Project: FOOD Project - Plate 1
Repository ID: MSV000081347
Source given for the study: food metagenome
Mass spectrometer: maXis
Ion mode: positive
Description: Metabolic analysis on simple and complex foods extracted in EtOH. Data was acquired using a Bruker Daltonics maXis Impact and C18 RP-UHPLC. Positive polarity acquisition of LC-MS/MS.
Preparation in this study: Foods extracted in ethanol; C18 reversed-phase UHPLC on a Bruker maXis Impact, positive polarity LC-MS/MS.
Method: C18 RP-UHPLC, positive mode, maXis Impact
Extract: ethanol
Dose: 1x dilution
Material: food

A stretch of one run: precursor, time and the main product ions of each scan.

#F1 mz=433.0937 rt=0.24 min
104.9928(2)
140.0679(2)
147.0038(2)
177.0134(4)
203.0541(5)
267.0454(23)
365.0233(2)
365.1057(100)
366.1093(16)
367.1080(3)

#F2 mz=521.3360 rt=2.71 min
102.0918(33)
128.1077(2)
184.1687(6)
302.1949(18)
303.2074(4)
485.2774(4)
485.3600(100)
486.3622(27)
487.3617(5)

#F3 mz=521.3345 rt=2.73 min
102.0918(30)
123.1169(3)
184.1685(2)
185.0818(4)
302.1971(10)
485.3596(100)
486.3631(29)
487.3561(3)

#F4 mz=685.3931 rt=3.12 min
123.1178(5)
145.0486(5)
202.0779(3)
202.1080(100)
203.1122(8)
228.1263(7)
284.1880(10)
402.2138(5)
485.2869(5)
622.0299(9)
685.3932(67)

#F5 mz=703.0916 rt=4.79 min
184.0740(24)
353.2355(7)
369.1966(32)
370.2029(9)
371.1707(5)
371.2058(7)
373.2002(5)
375.2158(27)
376.2193(5)
387.2074(100)
388.2121(36)
389.2195(7)
391.2004(6)
457.3054(6)
469.3074(5)
487.3135(6)
521.4617(7)
561.4928(42)
562.4949(11)
685.4078(5)
699.4341(9)
700.4481(16)

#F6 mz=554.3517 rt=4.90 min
104.1085(40)
184.0755(100)
258.1133(7)
295.0151(5)
536.3256(6)
554.3459(36)

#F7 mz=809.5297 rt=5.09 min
81.0714(3)
95.0869(5)
97.1003(4)
109.1001(3)
121.1019(4)
123.1209(3)
137.1336(3)
219.2129(5)
237.2252(11)
238.2283(2)
239.2371(3)
311.2591(6)
313.2744(4)
547.4750(72)
548.4766(27)
549.4922(100)
550.4943(43)
551.4977(8)

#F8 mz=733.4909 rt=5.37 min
184.0751(100)
185.0774(5)
219.2137(2)
237.2239(7)
311.2611(5)
324.2556(3)
547.4761(53)
548.4793(18)
549.4899(6)
730.5451(2)
731.5483(2)

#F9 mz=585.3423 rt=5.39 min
123.1179(8)
159.0672(9)
216.1244(100)
217.1290(19)
371.2159(12)
583.2784(5)
585.3387(19)

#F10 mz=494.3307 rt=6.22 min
86.0969(5)
104.1081(20)
125.0016(8)
184.0759(100)
185.0791(6)
258.1126(3)
311.2603(5)
476.3183(6)
494.3284(18)

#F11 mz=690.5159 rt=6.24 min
95.0863(4)
97.1039(3)
121.1020(3)
123.1188(2)
135.1191(3)
219.2136(2)
237.2254(6)
239.2404(5)
280.2664(5)
311.2607(5)
547.4781(16)
548.4839(5)
549.3962(3)
549.4941(100)
550.4984(37)
551.4978(7)

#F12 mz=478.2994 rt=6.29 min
86.0988(8)
95.0862(3)
104.1087(26)
125.0028(15)
133.1013(4)
184.0760(100)
185.0813(4)
299.2607(4)
306.2830(6)
307.2883(4)
337.2794(35)
338.2817(16)
464.3178(8)
475.3246(7)
476.3283(5)

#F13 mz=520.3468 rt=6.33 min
86.0980(5)
104.1086(25)
125.0016(6)
184.0762(100)
185.0793(6)
258.1140(3)
337.2787(3)
502.3361(5)
520.3471(24)

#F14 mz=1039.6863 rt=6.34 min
104.1085(9)
184.0762(15)
502.3362(4)
520.3472(100)
521.3505(28)
522.3527(5)
1039.6871(17)

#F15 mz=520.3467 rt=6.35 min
86.0978(6)
104.1085(26)
125.0016(7)
184.0761(100)
185.0793(6)
258.1139(3)
337.2787(3)
502.3359(4)
520.3468(19)

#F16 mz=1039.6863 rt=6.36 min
104.1085(12)
184.0760(18)
502.3371(4)
520.3468(100)
521.3503(28)
522.3533(5)
1039.6865(12)

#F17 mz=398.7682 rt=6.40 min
86.0972(17)
125.0005(18)
135.1206(5)
154.9431(7)
163.0189(35)
180.9606(7)
181.0294(7)
184.0763(18)
198.9730(5)
216.9800(7)
293.1855(10)
311.1924(41)
312.1990(12)
321.2164(12)
329.2036(40)
330.2097(9)
339.2251(100)
340.2300(18)
357.2348(43)
358.2398(6)
379.3196(17)
380.3200(5)

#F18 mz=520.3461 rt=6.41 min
86.0975(7)
104.1089(23)
125.0015(5)
146.9842(23)
184.0760(100)
185.0796(9)
258.1111(3)
313.2781(20)
314.2794(5)
337.2773(3)
459.2551(15)
460.2596(4)
502.3342(4)
518.3296(6)
520.3461(18)

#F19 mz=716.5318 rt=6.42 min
95.0873(2)
121.1032(3)
135.1192(4)
149.1344(2)
184.0761(14)
237.2246(4)
247.2471(2)
265.2565(5)
308.3016(6)
311.2628(4)
339.2924(2)
575.5116(100)
576.5132(43)
577.5168(9)

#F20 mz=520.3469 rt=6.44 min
86.0974(7)
104.1092(23)
105.1110(3)
125.0019(5)
146.9841(8)
184.0758(100)
185.0784(5)
258.1120(3)
313.2799(6)
337.2814(4)
339.2930(3)
459.2531(4)
476.3240(2)
502.3374(3)
518.3316(2)
520.3471(18)

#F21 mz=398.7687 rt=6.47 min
86.0981(17)
125.0018(17)
162.9476(5)
163.0180(29)
180.9597(5)
181.0297(5)
184.0764(16)
198.9693(6)
216.9809(5)
293.1844(9)
296.2981(31)
297.3006(5)
311.1933(67)
312.1972(12)
321.2104(10)
329.2040(36)
330.2081(7)
339.2254(100)
340.2279(17)
357.2350(36)
358.2357(11)
379.3168(14)

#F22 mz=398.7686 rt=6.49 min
86.0976(17)
104.1095(5)
125.0023(18)
154.9444(5)
163.0192(31)
180.9591(8)
181.0284(8)
184.0754(7)
198.9705(11)
216.9780(12)
293.1866(14)
296.3003(14)
311.1931(60)
312.1931(8)
321.2157(14)
329.2080(30)
330.2125(12)
339.2258(100)
340.2299(18)
357.2360(38)
358.2371(8)
379.3169(15)

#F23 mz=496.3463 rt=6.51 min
86.0978(5)
104.1084(24)
125.0016(7)
184.0760(100)
185.0792(6)
258.1140(3)
313.2780(5)
478.3362(4)
496.3466(16)

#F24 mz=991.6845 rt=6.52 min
104.1086(11)
184.0759(17)
478.3354(4)
496.3466(100)
497.3498(27)
498.3524(5)
991.6850(17)

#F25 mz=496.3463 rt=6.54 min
86.0981(5)
104.1085(25)
125.0017(7)
184.0761(100)
185.0794(6)
258.1135(3)
313.2787(5)
478.3370(3)
496.3471(14)

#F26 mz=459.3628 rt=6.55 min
89.0619(1)
133.0882(2)
172.9549(1)
459.3611(100)

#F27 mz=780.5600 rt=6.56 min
86.0980(9)
135.1183(3)
146.9839(100)
164.9950(10)
184.0760(8)
476.3203(7)
477.3286(3)
504.3495(9)
505.3502(4)
526.3352(3)
575.5099(35)
576.5163(16)
577.5175(3)
597.4943(58)
598.4989(22)
599.5009(4)
721.4886(69)
722.4910(26)
723.4973(7)
777.5510(4)
778.0607(5)
780.5619(93)

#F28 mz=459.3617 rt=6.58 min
89.0584(4)
133.0686(4)
133.0884(15)
142.0633(3)
459.3623(100)

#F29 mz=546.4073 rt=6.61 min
86.0994(5)
89.0614(52)
90.0652(5)
95.0863(4)
133.0878(100)
134.0925(6)
147.0828(7)
177.1135(27)
184.0763(9)
209.1218(8)
221.1432(4)
247.2098(7)
253.1491(6)
273.2265(7)
311.1932(8)
329.2010(9)
339.2234(25)
340.2279(6)
357.2358(14)
476.3224(35)
477.3215(6)
504.3517(14)

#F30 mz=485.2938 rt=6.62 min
71.0875(2)
85.1034(3)
95.0878(3)
98.9861(7)
109.1020(2)
155.0127(11)
173.0228(6)
239.2407(3)
247.0604(2)
313.2783(100)
314.2817(26)
315.2849(3)
